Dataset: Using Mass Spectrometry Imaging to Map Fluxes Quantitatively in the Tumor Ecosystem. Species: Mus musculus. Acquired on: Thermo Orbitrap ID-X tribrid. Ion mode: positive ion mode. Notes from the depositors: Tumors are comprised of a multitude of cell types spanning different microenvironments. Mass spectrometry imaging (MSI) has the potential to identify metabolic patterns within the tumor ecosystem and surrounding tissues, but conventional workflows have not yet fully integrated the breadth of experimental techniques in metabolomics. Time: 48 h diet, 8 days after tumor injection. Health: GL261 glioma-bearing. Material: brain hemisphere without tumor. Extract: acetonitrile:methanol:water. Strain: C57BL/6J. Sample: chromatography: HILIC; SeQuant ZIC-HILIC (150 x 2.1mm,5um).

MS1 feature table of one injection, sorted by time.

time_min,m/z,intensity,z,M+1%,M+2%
13.87,296.876,4.7e3,-,-,-
13.87,113.071,4.7e3,-,-,-
13.87,113.107,4.6e3,-,-,-
13.87,128.071,4.6e3,-,-,-
13.87,129.066,2.5e3,-,-,-
13.91,412.873,4.3e4,-,-,-
13.91,236.950,2.1e4,-,-,-
13.91,434.855,2.0e4,-,-,-
13.91,390.891,1.9e4,-,-,-
13.91,456.837,1.6e4,-,-,-
13.91,610.819,1.4e4,-,-,-
13.91,280.873,1.2e4,-,-,-
13.91,454.830,1.2e4,-,-,-
13.91,414.849,1.1e4,-,-,-
13.91,432.848,1.1e4,-,-,-
13.91,257.978,1.0e4,-,-,-
13.91,588.837,1.0e4,-,-,-
13.91,190.107,1.0e4,-,-,-
13.91,436.831,9.3e3,-,-,-
13.91,632.801,9.2e3,-,-,-
13.91,195.123,9.1e3,-,-,-
13.91,299.959,8.9e3,-,-,-
13.91,494.793,8.9e3,-,-,-
13.91,95.060,8.9e3,-,-,-
13.91,764.801,8.8e3,-,-,-
13.91,102.127,8.6e3,-,-,-
13.91,236.934,8.3e3,-,-,-
13.91,396.887,8.2e3,-,-,-
13.91,80.049,8.0e3,-,-,-
13.91,550.869,7.6e3,-,-,-
13.91,130.158,7.3e3,-,-,-
13.91,612.782,7.2e3,-,-,-
13.91,175.119,6.9e3,-,-,-
13.91,274.894,6.8e3,-,-,-
13.91,414.863,6.5e3,-,-,-
13.91,434.846,6.5e3,-,-,-
13.91,476.812,6.4e3,-,-,-
13.91,116.002,6.3e3,-,-,-
13.91,83.060,6.2e3,-,-,-
13.91,161.050,6.2e3,-,-,-
13.91,103.075,6.0e3,-,-,-
13.91,478.819,5.7e3,-,-,-
13.91,173.081,5.6e3,-,-,-
13.91,302.855,5.6e3,-,-,-
13.91,742.818,5.6e3,-,-,-
13.91,278.980,5.4e3,-,-,-
13.91,139.018,5.4e3,-,-,-
13.91,450.820,5.3e3,-,-,-
13.91,322.186,5.2e3,-,-,-
13.91,590.801,5.2e3,-,-,-
13.91,132.102,5.1e3,-,-,-
13.91,115.087,5.0e3,-,-,-
13.91,281.948,5.0e3,-,-,-
13.91,634.764,4.8e3,-,-,-
13.91,258.887,4.8e3,-,-,-
13.91,154.086,4.7e3,-,-,-
13.91,314.886,4.7e3,-,-,-
13.91,120.024,4.6e3,-,-,-
13.91,317.015,4.2e3,-,-,-
13.91,154.061,4.0e3,-,-,-
13.91,456.828,3.9e3,-,-,-
13.91,159.061,3.7e3,-,-,-
13.91,97.065,3.7e3,-,-,-
13.91,85.075,3.5e3,-,-,-
13.91,138.066,3.4e3,-,-,-
13.91,128.082,3.3e3,-,-,-
13.91,123.100,3.3e3,-,-,-
13.94,277.972,9.8e3,-,-,-
13.94,220.931,6.1e3,-,-,-
13.98,88.076,6.8e3,-,-,-
13.98,116.071,4.6e3,-,-,-
13.98,75.100,3.0e3,-,-,-
13.98,143.039,2.7e3,-,-,-
13.98,151.096,2.6e3,-,-,-
13.98,612.796,2.4e3,-,-,-
13.98,162.009,2.3e3,-,-,-
13.98,93.040,2.3e3,-,-,-
14.01,352.928,1.6e4,-,-,-
14.01,158.154,5.1e3,-,-,-
14.01,159.113,3.5e3,-,-,-
14.01,235.963,3.3e3,-,-,-
14.01,173.081,3.0e3,-,-,-
14.01,86.096,2.8e3,-,-,-
14.01,396.891,2.7e3,-,-,-
14.01,242.913,2.3e3,-,-,-
14.01,590.813,2.2e3,-,-,-
14.04,235.966,2.6e4,-,-,-
14.04,376.893,2.5e4,-,-,-
14.04,259.966,2.4e4,-,-,-
14.04,270.148,8.3e3,-,-,-
14.04,139.018,5.2e3,-,-,-
14.04,132.102,4.9e3,-,-,-
14.04,96.044,4.3e3,-,-,-
14.04,123.080,4.2e3,-,-,-
14.04,134.012,4.1e3,-,-,-
14.04,105.055,3.6e3,-,-,-
14.04,151.061,3.6e3,-,-,-
14.04,147.113,3.4e3,-,-,-
14.04,166.086,2.9e3,-,-,-
14.04,91.054,2.4e3,-,-,-
14.04,110.071,2.4e3,-,-,-
14.04,640.785,2.3e3,-,-,-
14.04,638.808,2.3e3,-,-,-
14.08,98.984,3.2e4,-,-,-
14.08,393.920,8.4e3,-,-,-
14.08,100.076,7.3e3,-,-,-
14.08,596.821,6.7e3,-,-,-
14.08,111.055,4.4e3,-,-,-
14.08,97.991,4.3e3,-,-,-
14.08,102.055,4.3e3,-,-,-
14.08,103.956,4.0e3,-,-,-
14.08,152.082,3.9e3,-,-,-
14.08,144.066,3.8e3,-,-,-
14.08,152.071,3.2e3,-,-,-
14.08,286.881,2.7e3,-,-,-
14.08,218.940,2.4e3,-,-,-
14.08,302.896,2.2e3,-,-,-
14.11,202.925,5.5e3,-,-,-
14.11,105.070,2.5e3,-,-,-
14.14,98.983,5.6e3,-,-,-
14.14,120.023,5.2e3,-,-,-
14.14,163.133,4.0e3,-,-,-
14.14,143.040,3.9e3,-,-,-
14.14,139.123,3.9e3,-,-,-
14.14,132.065,3.2e3,-,-,-
14.14,151.096,2.5e3,-,-,-
14.14,148.060,2.3e3,-,-,-
14.18,193.995,6.9e3,-,-,-
14.18,374.910,3.4e3,-,-,-
14.18,100.024,2.1e3,-,-,-
14.21,74.096,5.1e4,-,-,-
14.21,236.934,3.7e3,-,-,-
14.24,89.060,5.3e3,-,-,-
14.24,83.060,5.2e3,-,-,-
14.24,139.018,4.6e3,-,-,-
14.24,158.154,4.6e3,-,-,-
14.24,144.065,3.8e3,-,-,-
14.24,199.180,3.0e3,-,-,-
14.24,115.087,2.7e3,-,-,-
14.24,130.966,2.2e3,-,-,-
14.28,114.066,3.0e4,-,-,-
14.28,157.028,7.6e3,-,-,-
14.28,161.050,6.9e3,-,-,-
14.28,116.002,4.7e3,-,-,-
14.28,163.133,4.6e3,-,-,-
14.28,102.055,4.1e3,-,-,-
14.28,113.071,3.6e3,-,-,-
14.28,111.092,2.3e3,-,-,-
14.28,253.977,2.2e3,-,-,-
14.31,98.984,3.0e4,-,-,-
14.31,80.049,6.5e3,-,-,-
14.31,112.051,5.9e3,-,-,-
14.31,84.044,5.1e3,-,-,-
14.31,134.012,4.3e3,-,-,-
14.31,130.086,3.9e3,-,-,-
14.31,125.071,3.8e3,-,-,-
14.31,126.055,3.6e3,-,-,-
14.31,159.113,3.4e3,-,-,-
14.31,86.096,3.2e3,-,-,-
14.31,109.076,2.9e3,-,-,-
14.31,118.086,2.9e3,-,-,-
14.31,74.060,2.8e3,-,-,-
14.31,91.054,2.3e3,-,-,-
14.31,136.076,2.2e3,-,-,-
14.34,132.102,4.7e3,-,-,-
14.34,141.051,4.2e3,-,-,-
14.34,151.061,3.5e3,-,-,-
14.34,123.040,3.1e3,-,-,-
14.34,104.107,2.3e3,-,-,-
14.38,128.953,5.7e3,-,-,-
14.38,173.081,4.5e3,-,-,-
14.38,128.071,4.1e3,-,-,-
14.38,143.040,3.8e3,-,-,-
14.38,164.067,2.8e3,-,-,-
14.38,126.066,2.4e3,-,-,-
14.41,236.934,4.1e3,-,-,-
14.41,132.066,3.3e3,-,-,-
14.41,130.050,3.3e3,-,-,-
14.41,198.001,3.2e3,-,-,-
14.41,111.055,2.9e3,-,-,-
14.41,126.055,2.8e3,-,-,-
14.41,127.086,2.4e3,-,-,-
14.41,146.081,2.2e3,-,-,-
14.44,120.024,7.4e3,-,-,-
14.44,116.002,5.0e3,-,-,-
14.44,374.909,4.2e3,-,-,-
14.44,280.121,4.2e3,-,-,-
14.44,199.180,4.2e3,-,-,-
14.48,103.075,4.0e3,-,-,-
14.48,128.082,2.3e3,-,-,-
14.48,158.081,2.3e3,-,-,-
14.48,97.076,2.3e3,-,-,-
14.51,92.037,2.7e4,-,-,-
14.51,159.113,2.7e3,-,-,-
14.51,90.055,2.4e3,-,-,-
14.54,352.928,1.9e4,-,-,-
14.54,574.839,9.6e3,-,-,-
14.54,355.954,5.8e3,-,-,-
14.54,74.060,4.2e3,-,-,-
14.54,435.930,3.2e3,-,-,-
14.54,331.954,2.7e3,-,-,-
14.58,98.984,3.1e4,-,-,-
14.58,178.975,1.6e4,-,-,-
14.58,177.975,1.1e4,-,-,-
14.58,750.805,4.6e3,-,-,-
14.58,141.051,4.4e3,-,-,-
14.58,139.018,4.3e3,-,-,-
14.58,111.055,3.8e3,-,-,-
14.58,126.055,3.8e3,-,-,-
14.58,170.118,3.6e3,-,-,-
14.58,198.001,2.6e3,-,-,-
14.58,75.100,2.6e3,-,-,-
14.58,145.985,2.4e3,-,-,-
14.58,216.011,2.2e3,-,-,-
14.61,179.061,1.5e4,1,10,-
14.61,100.076,8.4e3,-,-,-
14.61,80.049,5.7e3,-,-,-
14.61,105.055,3.1e3,-,-,-
14.61,130.966,2.9e3,-,-,-
14.61,100.112,2.3e3,-,-,-
14.64,112.051,6.6e3,-,-,-
14.64,84.044,5.6e3,-,-,-
14.64,95.060,4.5e3,-,-,-
14.64,113.107,4.4e3,-,-,-
14.64,151.096,3.1e3,-,-,-
14.68,86.060,8.9e3,-,-,-
14.68,109.076,3.0e3,-,-,-
14.71,116.071,5.8e3,-,-,-
14.71,139.018,5.7e3,-,-,-
14.71,102.055,5.7e3,-,-,-
14.71,72.081,5.6e3,-,-,-
14.71,99.055,4.8e3,-,-,-
14.71,163.133,4.7e3,-,-,-
14.71,134.012,4.4e3,-,-,-
14.71,91.054,2.9e3,-,-,-
14.71,111.092,2.6e3,-,-,-
14.71,90.055,2.2e3,-,-,-
14.71,100.112,2.2e3,-,-,-
14.74,92.037,2.7e4,-,-,-
14.74,88.076,5.7e3,-,-,-
14.74,83.060,5.0e3,-,-,-
14.74,132.102,4.1e3,-,-,-
14.74,159.113,3.5e3,-,-,-
14.74,110.060,3.5e3,-,-,-
14.74,130.966,3.5e3,-,-,-
14.74,136.076,3.2e3,-,-,-
14.74,116.143,2.4e3,-,-,-
14.78,103.075,5.3e3,-,-,-
14.78,111.055,4.3e3,-,-,-
14.78,152.082,3.9e3,-,-,-
14.78,792.745,2.2e3,-,-,-
14.81,277.972,6.1e3,-,-,-
14.81,236.934,4.9e3,-,-,-
14.84,72.081,4.9e3,-,-,-
14.84,139.123,4.6e3,-,-,-
14.88,161.050,7.2e3,-,-,-
14.88,80.049,5.4e3,-,-,-
14.88,75.100,3.2e3,-,-,-
14.88,145.985,2.4e3,-,-,-
14.88,100.039,2.2e3,-,-,-
14.91,130.966,4.8e3,-,-,-
14.91,170.118,4.0e3,-,-,-
14.91,137.050,3.8e3,-,-,-
14.91,134.012,3.6e3,-,-,-
14.91,130.050,3.4e3,-,-,-
14.91,152.071,3.1e3,-,-,-
14.91,91.054,3.0e3,-,-,-
14.91,74.060,3.0e3,-,-,-
14.91,98.060,2.8e3,-,-,-
14.91,105.033,2.4e3,-,-,-
14.94,193.998,4.3e4,-,-,-
14.94,113.071,5.0e3,-,-,-
14.94,111.092,4.4e3,-,-,-
14.94,206.154,3.4e3,-,-,-
14.94,115.086,3.2e3,-,-,-
14.94,171.149,3.2e3,-,-,-
14.94,118.086,3.1e3,-,-,-
14.94,126.066,2.8e3,-,-,-
14.94,156.102,2.6e3,-,-,-
14.94,148.060,2.2e3,-,-,-
14.97,171.113,3.6e4,-,-,-
14.97,190.107,8.4e3,-,-,-
14.97,112.051,8.3e3,-,-,-
14.97,131.118,8.2e3,-,-,-
14.97,158.154,6.8e3,-,-,-
14.97,139.123,6.4e3,-,-,-
14.97,191.091,6.3e3,-,-,-
14.97,141.051,5.3e3,-,-,-
14.97,126.055,4.9e3,-,-,-
14.97,144.066,4.4e3,-,-,-
14.97,143.040,4.2e3,-,-,-
14.97,96.044,4.2e3,-,-,-
14.97,132.066,4.1e3,-,-,-
14.97,86.096,3.9e3,-,-,-
14.97,155.070,3.1e3,-,-,-
14.97,128.082,2.9e3,-,-,-
14.97,772.787,2.2e3,-,-,-
14.97,257.038,2.2e3,-,-,-
15.01,104.071,1.2e4,-,-,-
15.01,726.845,8.3e3,-,-,-
15.01,83.060,7.1e3,-,-,-
15.01,103.956,6.3e3,-,-,-
15.01,99.055,5.1e3,-,-,-
15.01,123.080,4.9e3,-,-,-
15.01,173.081,4.4e3,-,-,-
15.01,105.055,3.7e3,-,-,-
15.01,169.086,2.2e3,-,-,-
15.04,91.029,8.4e3,-,-,-
15.04,134.012,4.6e3,-,-,-
15.04,116.071,4.5e3,-,-,-
15.04,137.046,2.9e3,-,-,-
15.07,95.060,4.9e3,-,-,-
15.07,116.143,3.2e3,-,-,-
15.07,151.096,3.0e3,-,-,-
15.11,220.931,6.2e3,-,-,-
15.11,132.102,4.3e3,-,-,-
15.11,147.113,4.0e3,-,-,-
15.11,105.070,3.0e3,-,-,-
15.11,111.080,2.2e3,-,-,-
15.14,121.966,4.2e4,-,-,-
15.14,130.967,6.1e3,-,-,-
15.14,84.044,5.4e3,-,-,-
15.14,374.910,4.5e3,-,-,-
15.14,100.112,3.3e3,-,-,-
15.14,112.076,3.0e3,-,-,-
15.17,86.060,9.0e3,-,-,-
15.17,139.123,8.4e3,-,-,-
15.17,103.956,7.7e3,-,-,-
15.17,99.055,5.6e3,-,-,-
15.17,89.060,5.4e3,-,-,-
15.17,144.066,4.2e3,-,-,-
15.17,151.097,3.9e3,-,-,-
15.17,138.066,2.7e3,-,-,-
15.17,198.124,2.4e3,-,-,-
15.21,130.159,1.5e4,-,-,-
15.21,114.091,9.8e3,-,-,-
15.21,131.118,8.1e3,-,-,-
15.21,83.060,7.0e3,-,-,-
15.21,110.060,4.0e3,-,-,-
15.21,128.082,2.9e3,-,-,-
15.21,155.070,2.9e3,-,-,-
15.21,153.091,2.3e3,-,-,-
15.24,146.978,1.1e4,-,-,-
15.24,112.051,9.1e3,-,-,-
15.24,170.118,4.1e3,-,-,-
15.24,125.107,4.0e3,-,-,-
15.24,96.044,3.9e3,-,-,-
15.24,127.086,2.8e3,-,-,-
15.24,132.077,2.2e3,-,-,-
15.27,704.863,7.7e3,-,-,-
15.27,161.050,7.1e3,-,-,-
15.27,80.049,6.8e3,-,-,-
15.27,220.932,4.6e3,-,-,-
15.27,86.096,4.1e3,-,-,-
15.27,147.113,3.9e3,-,-,-
15.27,114.055,3.5e3,-,-,-
15.27,130.086,3.2e3,-,-,-
15.27,146.081,3.1e3,-,-,-
15.27,792.745,2.4e3,-,-,-
15.27,308.091,2.3e3,-,-,-
15.27,182.077,2.2e3,-,-,-
15.31,528.899,2.2e4,-,-,-
15.31,552.845,1.8e4,-,-,-
15.31,552.857,1.2e4,-,-,-
15.31,748.827,8.2e3,-,-,-
15.31,116.002,5.0e3,-,-,-
15.31,199.180,4.7e3,-,-,-
15.31,134.012,3.7e3,-,-,-
15.31,132.965,3.0e3,-,-,-
15.31,658.783,2.7e3,-,-,-
15.31,105.045,2.2e3,-,-,-
15.31,277.180,2.2e3,-,-,-
15.34,91.029,8.3e3,-,-,-
15.34,750.790,6.0e3,-,-,-
15.34,173.081,4.6e3,-,-,-
15.34,97.991,4.4e3,-,-,-
15.34,154.123,3.9e3,-,-,-
15.34,97.076,3.2e3,-,-,-
15.34,612.824,3.0e3,-,-,-
15.40,72.081,5.4e3,-,-,-
15.44,123.100,6.8e3,-,-,-
15.44,84.044,6.6e3,-,-,-
15.44,88.076,6.6e3,-,-,-
15.47,179.061,1.2e4,-,-,-
15.47,100.076,1.0e4,-,-,-
15.47,188.070,7.0e3,-,-,-
15.47,102.055,5.3e3,-,-,-
15.47,220.932,4.2e3,-,-,-
15.47,171.149,4.2e3,-,-,-
15.47,159.113,4.0e3,-,-,-
15.50,81.045,1.3e4,-,-,-
15.50,116.071,5.4e3,-,-,-
15.50,144.066,4.2e3,-,-,-
15.50,124.039,3.5e3,-,-,-
15.50,105.954,3.3e3,-,-,-
15.50,98.060,3.1e3,-,-,-
15.50,100.039,2.4e3,-,-,-
15.53,90.055,2.9e3,-,-,-
15.53,169.097,2.5e3,-,-,-
15.53,167.107,2.3e3,-,-,-
